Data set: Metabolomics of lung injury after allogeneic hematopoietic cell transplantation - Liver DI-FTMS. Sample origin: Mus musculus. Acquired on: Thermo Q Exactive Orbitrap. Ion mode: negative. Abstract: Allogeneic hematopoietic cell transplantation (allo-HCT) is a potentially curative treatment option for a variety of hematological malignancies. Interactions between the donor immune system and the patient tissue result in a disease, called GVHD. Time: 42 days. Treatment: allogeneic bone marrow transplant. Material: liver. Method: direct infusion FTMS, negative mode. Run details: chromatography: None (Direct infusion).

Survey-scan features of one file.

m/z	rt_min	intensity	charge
854.597	6.71	7.4e4	-
903.759	6.80	7.3e4	-
792.533	6.89	2.1e6	-
890.710	6.89	2.0e5	-
853.589	6.89	8.2e4	-
829.592	6.98	1.1e5	-
1384.804	6.98	9.1e4	-
832.603	6.98	7.3e4	-
904.763	6.98	7.2e4	-
868.564	7.07	3.2e5	-
1118.824	7.07	1.4e5	-
900.748	7.07	9.7e4	1
895.734	7.16	2.5e5	-
251.166	7.25	1.4e5	-
809.590	7.25	1.3e5	-
829.574	7.25	1.0e5	-
685.593	7.25	5.6e4	-
889.707	7.34	2.9e5	-
920.742	7.34	1.0e5	-
849.661	7.34	1.0e5	-
1218.818	7.43	1.8e5	-
1484.798	7.43	1.3e5	-
903.760	7.43	9.2e4	1
916.725	7.52	2.3e5	-
942.733	7.52	1.1e5	-
939.721	7.52	8.1e4	-
629.484	7.52	7.4e4	-
629.493	7.52	7.3e4	-
766.541	7.61	6.6e5	-
1284.801	7.61	3.5e5	1
1184.807	7.61	2.9e5	-
1450.786	7.61	2.8e5	-
1384.794	7.61	2.8e5	-
1250.799	7.61	2.4e5	-
768.547	7.61	2.0e5	-
1516.778	7.61	1.6e5	-
1416.785	7.61	1.5e5	-
653.493	7.61	1.4e5	-
1316.791	7.61	1.0e5	-
1186.804	7.61	1.0e5	-
1386.792	7.61	8.8e4	-
1084.814	7.61	8.4e4	-
825.526	7.61	8.2e4	-
655.509	7.61	8.2e4	-
923.713	7.61	7.7e4	-
856.587	7.61	7.5e4	-
855.600	7.61	7.0e4	-
554.303	7.61	6.9e4	-
921.751	7.70	1.7e5	1
899.749	7.70	1.6e5	1
771.539	7.70	1.1e5	-
739.536	7.70	1.0e5	-
810.594	7.70	9.0e4	1
827.533	7.70	7.9e4	-
654.487	7.70	7.7e4	-
631.491	7.70	7.0e4	-
219.176	7.79	3.5e6	1
565.440	7.79	1.3e5	-
808.528	7.79	9.8e4	-
656.503	7.79	8.8e4	-
810.602	7.79	8.8e4	1
845.632	7.79	7.3e4	-
792.533	7.88	2.7e6	1
795.543	7.88	1.9e6	1
816.533	7.88	1.8e6	1
796.546	7.88	1.4e6	1
845.568	7.88	7.7e5	1
821.568	7.88	7.7e5	1
818.542	7.88	7.5e5	1
846.565	7.88	5.4e5	-
846.571	7.88	5.2e5	1
795.552	7.88	5.1e5	1
891.723	7.88	4.9e5	1
800.560	7.88	4.6e5	1
868.564	7.88	4.2e5	-
801.563	7.88	4.1e5	1
894.733	7.88	4.0e5	1
819.534	7.88	3.8e5	-
890.711	7.88	3.7e5	1
895.737	7.88	3.3e5	1
804.573	7.88	3.0e5	1
917.739	7.88	3.0e5	1
825.575	7.88	2.9e5	1
821.541	7.88	2.9e5	1
919.332	7.88	2.9e5	1
1350.793	7.88	2.8e5	1
805.577	7.88	2.7e5	1
915.723	7.88	2.7e5	1
916.726	7.88	2.6e5	1
800.569	7.88	2.3e5	-
1550.780	7.88	2.1e5	-
920.749	7.88	2.1e5	1
871.574	7.88	2.0e5	1
913.707	7.88	2.0e5	1
827.588	7.88	1.9e5	1
799.547	7.88	1.8e5	-
808.587	7.88	1.8e5	-
830.580	7.88	1.5e5	1
851.588	7.88	1.4e5	1
852.591	7.88	1.4e5	1
900.753	7.88	1.3e5	-
769.537	7.88	1.3e5	-
902.523	7.88	1.3e5	-
851.570	7.88	1.3e5	-
904.340	7.88	1.3e5	1
887.692	7.88	1.3e5	1
217.085	7.88	1.3e5	-
902.760	7.88	1.2e5	-
852.573	7.88	1.2e5	-
903.763	7.88	1.2e5	-
851.580	7.88	1.2e5	1
937.707	7.88	1.2e5	1
904.766	7.88	1.2e5	1
815.521	7.88	1.1e5	-
939.723	7.88	1.1e5	1
830.598	7.88	1.1e5	1
940.726	7.88	1.1e5	1
907.776	7.88	1.0e5	1
847.547	7.88	1.0e5	-
821.632	7.88	9.6e4	-
849.645	7.88	9.3e4	-
865.707	7.88	8.6e4	-
943.736	7.88	8.2e4	-
835.615	7.88	7.9e4	-
833.608	7.88	7.6e4	-
834.611	7.88	7.5e4	-
850.492	7.97	2.8e5	1
853.502	7.97	2.0e5	-
874.492	7.97	1.9e5	-
855.499	7.97	1.5e5	-
416.962	7.97	1.3e5	-
878.523	7.97	1.1e5	-
677.795	8.25	4.6e2	-
202.087	8.25	3.2e2	-
328.968	8.34	2.0e4	-
479.950	8.34	3.0e2	-
1570.034	8.34	2.9e2	-
187.229	8.34	2.9e2	-
1570.274	8.34	2.7e2	-
201.071	8.44	2.1e4	-
203.086	8.44	2.4e3	-
1202.084	8.44	8.4e2	-
1201.979	8.44	6.8e2	-
1202.011	8.44	6.4e2	-
1202.000	8.44	5.1e2	-
949.717	8.44	4.1e2	-
949.753	8.44	3.1e2	-
227.074	8.54	1.6e3	-
1202.107	8.54	1.2e3	-
1202.118	8.54	7.5e2	-
1202.030	8.54	7.1e2	3
215.983	8.54	6.0e2	-
1201.936	8.54	5.7e2	-
1570.002	8.54	5.0e2	-
1201.904	8.54	4.5e2	-
1570.165	8.54	3.2e2	-
455.232	8.54	2.9e2	-
219.073	8.64	6.5e2	-
208.053	8.64	3.9e2	-
829.783	8.64	3.6e2	-
702.799	8.64	3.5e2	-
216.079	8.64	3.4e2	-
661.943	8.64	2.8e2	-
187.227	8.64	2.2e2	-
219.082	8.74	4.1e4	-
202.076	8.74	1.7e3	-
1202.204	8.74	6.4e2	-
929.922	8.74	4.2e2	-
269.981	8.74	3.1e2	-
1202.196	8.83	6.6e2	-
198.032	8.83	4.2e2	-
733.783	8.83	3.8e2	-
233.056	8.83	3.0e2	-
949.903	8.83	2.9e2	-
965.919	8.83	2.8e2	-
710.936	8.83	2.5e2	-
769.449	8.83	2.2e2	-
216.080	8.93	9.5e3	-
1202.376	8.93	1.0e3	-
1202.345	8.93	9.1e2	-
1202.390	8.93	7.8e2	-
351.973	8.93	4.2e2	-
288.979	9.03	4.7e3	1
197.976	9.03	3.1e3	-
1202.481	9.03	5.8e2	-
1202.596	9.03	5.6e2	-
255.978	9.03	3.8e2	-
221.088	9.03	3.8e2	-
201.606	9.03	3.6e2	-
202.071	9.03	3.1e2	-
217.066	9.13	8.8e4	-
1202.583	9.13	6.4e2	-
992.910	9.13	5.6e2	-
950.128	9.13	3.2e2	-
695.810	9.13	3.2e2	-
394.960	9.13	2.7e2	-
266.308	9.13	2.3e2	-
1202.487	9.23	8.4e2	-
1202.530	9.23	7.0e2	-
950.138	9.23	4.7e2	-
294.982	9.23	3.7e2	-
1170.343	9.23	3.5e2	-
270.989	9.23	2.7e2	-
216.980	9.32	3.8e2	-
455.379	9.32	3.4e2	-
455.382	9.32	3.4e2	-
769.581	9.32	3.3e2	-
760.933	9.32	2.9e2	-
745.783	9.32	2.7e2	-
950.108	9.32	2.5e2	-
1202.466	9.42	6.7e2	-
1202.671	9.42	5.5e2	-
950.068	9.42	4.3e2	-
160.038	9.42	3.4e2	-
636.011	9.42	2.9e2	-
497.957	9.42	2.7e2	-
1202.455	9.52	1.1e3	-
950.088	9.52	5.2e2	-
1570.550	9.52	4.6e2	-
455.370	9.52	4.0e2	-
597.951	9.52	2.8e2	-
636.036	9.52	2.3e2	-
203.082	9.62	9.9e4	-
173.442	9.62	2.6e3	-
455.408	9.62	4.8e2	-
817.741	9.62	4.1e2	-
1570.574	9.62	3.7e2	-
455.385	9.62	3.6e2	-
948.923	9.62	3.2e2	-
636.045	9.62	3.0e2	-
662.815	9.62	2.7e2	-
216.082	9.71	7.4e4	-
203.086	9.71	2.4e3	-
1202.555	9.71	1.0e3	-
853.718	9.71	4.7e2	-
195.003	9.81	4.8e2	-
1096.899	9.81	2.4e2	-
203.082	9.91	1.0e5	-
328.968	9.91	1.9e4	-
661.825	9.91	2.9e2	-
187.246	10.01	4.5e2	-
763.937	10.11	3.5e2	-
1202.609	10.20	9.2e2	-
